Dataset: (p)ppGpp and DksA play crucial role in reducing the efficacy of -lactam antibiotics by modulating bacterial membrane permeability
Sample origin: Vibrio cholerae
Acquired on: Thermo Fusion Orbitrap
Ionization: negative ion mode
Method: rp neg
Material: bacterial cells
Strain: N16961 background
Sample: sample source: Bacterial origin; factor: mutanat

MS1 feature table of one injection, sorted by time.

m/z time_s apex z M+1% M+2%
343.9062 139 3.2e3 - - -
186.9340 139 2.6e3 - - -
197.9024 141 2.5e4 - - -
187.9418 141 2.1e4 - - -
135.9019 141 1.8e4 - - -
218.0671 141 1.6e4 - - -
150.9827 141 1.6e4 - - -
194.9243 141 1.5e4 - - -
346.0560 141 1.5e4 - - -
198.9364 141 1.2e4 - - -
209.9190 141 1.2e4 - - -
163.8468 141 1.1e4 - - -
292.9090 141 1.0e4 - - -
167.8366 141 7.7e3 - - -
184.9159 141 7.6e3 - - -
122.8940 141 7.1e3 - - -
416.8469 141 6.7e3 - - -
262.9119 141 6.4e3 - - -
186.8976 141 6.0e3 - - -
203.8444 141 6.0e3 - - -
156.8947 141 3.9e3 - - -
248.0542 143 3.1e4 1 14 -
216.8804 143 1.1e4 - - -
129.9362 143 1.0e4 - - -
123.9463 143 9.9e3 - - -
240.9028 143 7.2e3 - - -
234.8558 143 6.8e3 - - -
182.8966 143 6.3e3 - - -
160.8926 143 5.3e3 - - -
136.8930 143 5.2e3 - - -
179.9811 143 4.8e3 - - -
257.9549 143 4.5e3 - - -
403.8787 143 4.5e3 - - -
296.9477 143 3.6e3 - - -
154.9186 143 3.5e3 - - -
304.8695 143 2.7e3 - - -
179.9362 145 2.1e4 - - -
163.9413 145 1.9e4 - - -
180.0666 145 1.7e4 - - -
226.9093 145 1.3e4 - - -
187.8735 145 1.2e4 - - -
209.0667 145 9.5e3 - - -
356.8308 145 9.1e3 - - -
325.9012 145 7.9e3 - - -
316.0417 145 7.2e3 - - -
324.9892 145 7.0e3 - - -
134.9878 145 6.3e3 - - -
213.8732 145 6.0e3 - - -
228.9047 145 5.8e3 - - -
196.9439 145 5.7e3 - - -
309.8702 145 4.4e3 - - -
263.9556 145 3.9e3 - - -
377.8440 145 3.8e3 - - -
238.0253 145 3.0e3 - - -
229.8743 146 3.0e4 - - -
134.0471 146 2.9e4 - - -
224.9214 146 2.0e4 - - -
103.9200 146 1.0e4 - - -
311.0498 146 8.6e3 - - -
286.9084 146 5.2e3 - - -
460.8559 146 5.0e3 - - -
193.0353 146 4.9e3 - - -
324.9427 146 4.8e3 - - -
223.9020 146 4.2e3 - - -
177.0404 146 4.2e3 - - -
182.9000 146 4.2e3 - - -
313.9380 146 4.1e3 - - -
88.0120 146 3.8e3 - - -
342.8250 146 3.7e3 - - -
191.9290 146 3.2e3 - - -
433.8373 146 2.9e3 - - -
125.8730 148 2.1e4 - - -
387.9850 148 6.8e3 - - -
281.0363 148 6.4e3 - - -
276.0178 148 5.1e3 - - -
136.8915 148 4.0e3 - - -
365.8493 148 3.9e3 - - -
279.0391 150 2.3e4 - - -
227.8944 150 2.1e4 - - -
72.9929 150 1.9e4 - - -
205.9359 150 1.6e4 - - -
209.9491 150 1.4e4 - - -
424.8183 150 1.0e4 - - -
362.8756 150 9.5e3 - - -
323.9004 150 8.7e3 - - -
241.8922 150 6.5e3 - - -
291.8837 150 5.1e3 - - -
220.8453 150 4.7e3 - - -
212.9292 150 4.3e3 - - -
165.9290 150 4.3e3 - - -
183.9131 150 4.1e3 - - -
124.8944 150 4.0e3 - - -
395.9087 150 3.9e3 - - -
216.8694 150 3.1e3 - - -
171.0298 152 1.8e4 - - -
163.8973 152 9.8e3 - - -
199.8994 152 9.5e3 - - -
193.0118 152 7.0e3 - - -
137.8989 152 6.4e3 - - -
533.1741 152 4.9e3 - - -
